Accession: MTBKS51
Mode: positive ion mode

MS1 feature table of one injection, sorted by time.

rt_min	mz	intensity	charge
14.42	156.989	3.3e1	-
14.43	496.411	7.3e1	-
14.43	571.439	5.7e1	-
14.43	661.203	3.3e1	-
14.44	401.277	3.5e1	-
14.45	614.469	1.0e2	-
14.45	487.351	4.5e1	-
14.46	466.415	9.2e1	-
14.46	465.400	5.3e1	-
14.46	659.487	4.2e1	-
14.46	379.292	3.8e1	-
14.47	186.976	7.9e1	-
14.47	476.405	6.5e1	-
14.47	443.322	4.8e1	-
14.47	488.402	4.1e1	-
14.48	454.418	8.3e1	-
14.48	394.334	3.9e1	-
14.49	490.422	6.2e1	-
14.49	538.507	4.3e1	-
14.49	410.342	8.1e1	-
14.49	450.391	6.4e1	-
14.49	468.434	5.8e1	-
14.49	426.394	5.8e1	-
14.49	451.379	4.2e1	-
14.49	145.956	4.1e1	-
14.51	526.413	1.1e2	-
14.51	256.256	6.8e1	-
14.51	606.570	3.3e1	-
14.51	510.477	3.3e1	-
14.52	467.417	4.5e1	-
14.52	421.338	4.1e1	-
14.52	474.394	3.4e1	-
14.53	484.369	8.7e1	-
14.53	492.437	7.0e1	-
14.53	448.370	3.8e1	-
14.54	530.444	4.5e1	-
14.54	158.968	4.4e1	-
14.54	422.351	3.8e1	-
14.54	614.462	1.1e2	1
14.54	438.378	1.1e2	-
14.54	480.430	8.2e1	-
14.54	377.313	3.4e1	-
14.55	540.418	4.8e1	-
14.56	528.399	9.6e1	-
14.56	518.453	4.3e1	-
14.57	256.258	9.3e1	-
14.57	490.419	6.9e1	1
14.57	462.388	5.0e1	-
14.57	562.509	4.3e1	-
14.57	245.875	3.9e1	-
14.57	566.537	3.9e1	-
14.57	500.396	3.3e1	-
14.58	223.984	9.0e1	1
14.58	506.458	5.0e1	-
14.58	439.384	4.6e1	-
14.59	436.375	4.9e1	-
14.59	584.448	4.8e1	-
14.59	510.478	4.6e1	-
14.60	556.434	4.5e1	-
14.60	484.367	9.5e1	-
14.60	488.406	5.3e1	-
14.60	479.417	5.2e1	-
14.60	659.487	4.4e1	-
14.60	532.465	4.4e1	-
14.61	637.279	1.1e2	-
14.61	588.519	3.5e1	-
14.61	672.494	3.5e1	-
14.62	412.378	4.6e1	-
14.62	604.550	4.0e1	-
14.62	158.961	3.7e1	-
14.62	618.559	3.4e1	-
14.63	702.495	6.5e1	-
14.63	396.329	4.9e1	-
14.63	522.486	4.7e1	-
14.63	481.433	4.7e1	-
14.63	507.444	3.9e1	-
14.64	421.334	4.5e1	-
14.64	474.395	4.1e1	-
14.65	410.339	7.1e1	-
14.65	436.380	4.1e1	-
14.65	505.436	3.7e1	-
14.65	156.988	3.5e1	-
14.65	464.410	8.9e1	-
14.66	494.451	7.4e1	-
14.66	572.439	6.9e1	-
14.66	465.405	5.9e1	-
14.66	463.382	3.4e1	-
14.67	480.434	9.9e1	-
14.67	534.475	5.4e1	-
14.67	284.902	5.3e1	-
14.67	518.445	5.2e1	1
14.67	584.463	5.0e1	-
14.67	493.438	5.0e1	-
14.67	245.878	3.9e1	-
14.67	144.980	3.8e1	-
14.67	616.432	3.4e1	-
14.68	426.390	5.7e1	-
14.69	516.428	4.8e1	-
14.69	448.370	3.7e1	-
14.70	424.361	6.7e1	-
14.71	482.416	1.3e2	-
14.71	256.261	7.4e1	-
14.71	451.389	3.7e1	-
14.71	616.442	3.7e1	-
14.72	426.393	4.8e1	-
14.72	594.567	4.2e1	-
14.72	445.309	3.5e1	-
14.72	144.984	3.4e1	-
14.73	464.404	9.1e1	-
14.73	496.461	6.9e1	-
14.73	552.529	6.2e1	-
14.73	584.455	5.2e1	-
14.73	590.532	4.7e1	-
14.73	530.438	4.6e1	-
14.73	565.520	3.8e1	-
14.74	562.506	5.7e1	-
14.74	554.532	4.3e1	-
14.74	487.357	3.9e1	-
14.75	507.452	5.1e1	-
14.75	560.483	4.2e1	-
14.75	142.986	4.2e1	-
14.75	547.484	3.4e1	-
14.76	243.880	7.2e1	-
14.76	502.415	5.8e1	-
14.76	540.426	5.5e1	-
14.76	586.428	4.5e1	-
14.76	245.880	3.9e1	-
14.76	600.437	3.6e1	-
14.76	452.397	1.2e2	-
14.76	141.982	7.3e1	-
14.76	396.328	5.9e1	-
14.77	564.523	6.1e1	-
14.77	524.495	5.8e1	-
14.77	571.455	4.7e1	-
14.78	442.423	5.7e1	-
14.78	516.437	5.3e1	-
14.78	523.477	3.9e1	-
14.78	474.393	3.8e1	-
14.78	477.412	3.5e1	-
14.79	494.452	1.2e2	-
14.79	542.425	8.5e1	-
14.79	658.491	8.2e1	-
14.79	532.464	7.8e1	-
14.79	366.308	6.7e1	-
14.79	507.458	5.9e1	-
14.79	620.580	5.2e1	-
14.79	527.413	4.6e1	-
14.79	606.562	4.1e1	1
14.79	568.550	4.0e1	-
14.79	535.477	3.5e1	-
14.80	505.438	5.0e1	-
14.80	488.411	4.4e1	-
14.80	622.589	3.5e1	-
14.81	614.468	1.1e2	-
14.81	544.471	5.0e1	-
14.81	540.525	4.1e1	-
14.82	578.532	6.9e1	-
14.82	481.442	6.7e1	-
14.82	401.272	4.3e1	-
14.82	514.428	4.3e1	-
14.82	428.416	3.4e1	-
14.82	498.385	7.5e1	-
14.82	453.398	5.8e1	-
14.82	455.415	5.5e1	-
14.82	521.467	4.8e1	-
14.82	245.875	4.3e1	-
14.82	517.430	4.3e1	-
14.82	634.597	4.2e1	1
14.82	602.537	3.9e1	-
14.83	454.422	1.0e2	-
14.83	424.353	8.0e1	-
14.83	484.466	4.4e1	-
14.83	141.955	4.1e1	-
14.83	526.516	3.9e1	-
14.84	482.451	1.1e2	-
14.84	464.401	8.1e1	-
14.84	283.276	6.7e1	-
14.84	512.399	6.1e1	-
14.84	588.522	5.9e1	-
14.84	462.391	5.0e1	-
14.84	439.380	4.2e1	-
14.84	551.511	3.3e1	-
14.84	500.393	3.3e1	-
14.85	584.460	6.4e1	-
14.85	482.375	5.7e1	-
14.85	423.330	4.5e1	-
14.85	158.966	3.4e1	-
14.85	256.908	3.4e1	-
14.85	437.370	3.3e1	-
14.86	592.549	6.0e1	-
14.86	544.459	5.3e1	-
14.86	443.317	4.0e1	-
14.86	512.492	3.5e1	-
14.86	463.383	3.3e1	-
14.87	522.479	7.8e1	-
14.87	465.403	5.6e1	-
14.87	445.314	4.8e1	-
14.87	477.404	4.6e1	-
14.87	379.291	4.3e1	-
14.87	442.422	6.2e1	1
14.87	505.439	5.4e1	-
14.87	540.533	4.6e1	-
14.87	422.362	4.2e1	-
14.87	428.405	4.1e1	-
14.87	142.990	3.9e1	-
14.88	534.482	8.7e1	-
14.88	578.541	6.9e1	-
14.88	479.426	5.7e1	-
14.88	529.413	5.3e1	-
14.88	436.371	5.1e1	-
14.88	523.472	5.0e1	-
14.88	608.582	4.5e1	-
14.89	570.439	1.1e2	-
14.89	502.417	7.6e1	-
14.89	580.548	6.4e1	-
14.89	566.542	6.0e1	-
14.89	590.547	5.8e1	-
14.89	746.541	5.1e1	-
14.89	484.472	4.8e1	1
14.89	533.468	4.5e1	-
14.90	636.603	3.6e1	-
14.90	474.389	3.6e1	-
14.90	703.515	3.5e1	-
14.91	562.506	6.5e1	-
14.91	453.393	5.4e1	-
14.91	488.404	5.3e1	-
14.91	503.421	5.1e1	-
14.91	620.575	4.2e1	-
14.91	660.476	3.3e1	-
14.92	552.518	7.2e1	-
14.92	454.349	6.7e1	-
14.92	144.980	5.7e1	-
14.92	421.328	4.3e1	-
14.92	567.541	3.4e1	-
14.92	401.279	4.7e1	-
14.92	394.334	4.5e1	-
14.92	487.365	4.4e1	-
14.92	142.987	4.1e1	-
14.92	587.480	3.9e1	-
14.92	500.409	3.9e1	-
14.93	481.441	7.7e1	-
14.93	524.491	7.2e1	1
14.93	335.269	5.9e1	-
14.93	379.298	4.6e1	-
14.94	659.497	5.7e1	-
14.94	499.383	4.2e1	-
14.95	556.434	7.7e1	-
14.95	591.537	4.8e1	-
14.95	551.508	4.1e1	-
14.96	410.340	9.2e1	-
14.96	439.376	4.5e1	-
14.96	474.396	4.2e1	-
14.96	646.598	3.9e1	-
14.96	554.423	3.9e1	-
14.96	644.449	3.8e1	-
14.97	521.464	6.9e1	-
14.97	467.423	6.7e1	-
14.97	465.393	6.7e1	-
14.97	379.294	4.9e1	-
14.97	577.522	4.3e1	-
14.98	531.448	4.5e1	-
14.98	622.605	4.4e1	-
14.98	424.349	8.0e1	-
14.98	476.404	7.4e1	-
14.98	588.515	6.7e1	1
14.98	608.581	6.0e1	-
14.98	606.570	5.6e1	-
14.98	525.498	4.5e1	-
14.98	394.328	4.1e1	-
14.98	581.562	4.0e1	-
14.98	494.793	3.9e1	-
14.98	156.989	3.7e1	-
14.99	496.457	1.4e2	-
14.99	490.420	9.9e1	-
14.99	616.444	5.1e1	-
14.99	632.591	4.8e1	-
15.00	528.404	1.3e2	-
15.00	572.448	1.1e2	-
15.00	396.326	6.1e1	-
15.00	636.612	4.9e1	-
15.00	565.516	4.4e1	-
15.00	391.282	4.0e1	-
15.00	256.911	3.7e1	-
15.00	642.471	3.6e1	-
15.00	644.592	3.5e1	-
15.00	593.562	3.5e1	-
15.00	628.550	3.5e1	-
15.01	574.505	7.5e1	-
15.01	454.354	6.7e1	-
15.01	469.438	5.6e1	-
15.01	553.520	4.3e1	-
15.01	494.783	3.7e1	-
15.02	540.427	6.3e1	-
15.03	484.368	1.2e2	-
15.03	579.542	4.8e1	-
15.03	623.600	4.4e1	-
15.03	1242.483	3.4e1	-
15.03	440.347	9.7e1	-
15.03	556.442	9.3e1	1
15.03	495.451	9.1e1	-
15.03	530.453	8.3e1	-
15.03	643.228	6.1e1	-
15.03	436.368	5.6e1	-
15.03	581.539	5.3e1	-
15.03	646.595	5.3e1	-
15.03	503.417	5.0e1	-
15.03	422.357	4.9e1	-
15.03	409.341	3.4e1	-
15.03	241.881	3.3e1	-
15.04	510.478	1.2e2	1
15.04	535.476	7.8e1	-
15.04	512.497	6.8e1	-
15.04	596.577	6.1e1	-
15.04	335.270	5.9e1	-
15.04	746.529	5.9e1	-
15.04	624.613	5.1e1	-
15.04	593.551	4.9e1	-
15.04	500.404	4.4e1	-
15.04	541.531	3.5e1	-
15.04	515.419	3.4e1	-
15.04	669.219	3.2e1	-
15.05	658.489	9.1e1	-
15.05	453.402	6.0e1	-
15.05	567.534	5.3e1	-
15.05	527.411	4.8e1	-
15.05	610.587	4.4e1	-
15.05	336.299	3.3e1	-
15.06	504.435	1.3e2	-
15.06	491.419	7.4e1	-
15.06	529.410	6.5e1	-
15.06	632.575	6.0e1	-
15.06	499.389	4.6e1	-
15.06	449.369	4.1e1	-
15.06	703.509	4.1e1	-
15.06	716.532	3.5e1	-
15.06	457.436	3.5e1	-
15.07	410.342	9.1e1	-
15.07	677.158	6.9e1	-
15.07	554.425	6.5e1	-
15.07	571.453	5.6e1	-
15.07	426.393	4.7e1	-
15.07	559.480	4.4e1	-
15.07	286.899	3.9e1	-
15.07	575.515	3.9e1	-
15.07	435.348	3.8e1	-
15.07	391.270	3.6e1	-
15.07	460.375	3.5e1	-
15.08	622.597	7.8e1	-
15.08	526.507	6.2e1	-
15.08	245.878	5.5e1	-
15.08	790.554	5.0e1	-
15.08	394.334	4.3e1	-
15.08	475.385	4.1e1	-
15.08	447.348	4.1e1	-
15.08	174.958	4.0e1	-
15.08	427.376	3.4e1	-
15.09	507.454	9.6e1	-
15.09	542.422	8.7e1	-
15.09	498.378	7.2e1	-
15.09	401.274	6.9e1	-
15.09	540.422	6.1e1	-
15.09	527.418	6.1e1	-
15.09	380.313	5.6e1	-
15.09	577.529	4.9e1	-
15.09	679.168	4.3e1	-
15.09	393.309	3.4e1	-
15.09	513.510	3.3e1	-
15.09	622.587	9.1e1	-
15.09	440.403	7.6e1	-
15.09	607.572	5.7e1	-
15.09	111.279	5.2e1	-
15.09	703.523	4.9e1	-
15.09	1241.485	4.6e1	-
15.09	624.500	3.9e1	-
15.10	658.481	9.7e1	-
15.10	493.440	8.3e1	-
15.10	535.484	8.0e1	-
15.10	462.385	6.3e1	-
15.10	653.235	6.0e1	-
15.10	436.377	5.8e1	-
15.10	557.454	5.1e1	-
15.10	486.386	4.4e1	-
15.10	589.533	3.8e1	-
15.10	407.320	3.7e1	-
15.10	635.608	3.3e1	-
15.11	478.421	1.3e2	-
15.11	512.396	9.6e1	-
15.11	643.234	8.9e1	-
15.11	467.413	7.5e1	-
15.11	678.178	5.7e1	-
15.11	553.531	5.6e1	-
15.11	499.477	5.4e1	-
15.11	644.577	5.4e1	-
15.11	421.334	4.2e1	-
15.11	637.239	4.1e1	-
15.11	241.883	3.8e1	-
15.11	1242.464	3.4e1	-
15.12	602.528	8.1e1	1
15.12	702.500	7.3e1	-
15.12	423.332	7.0e1	-
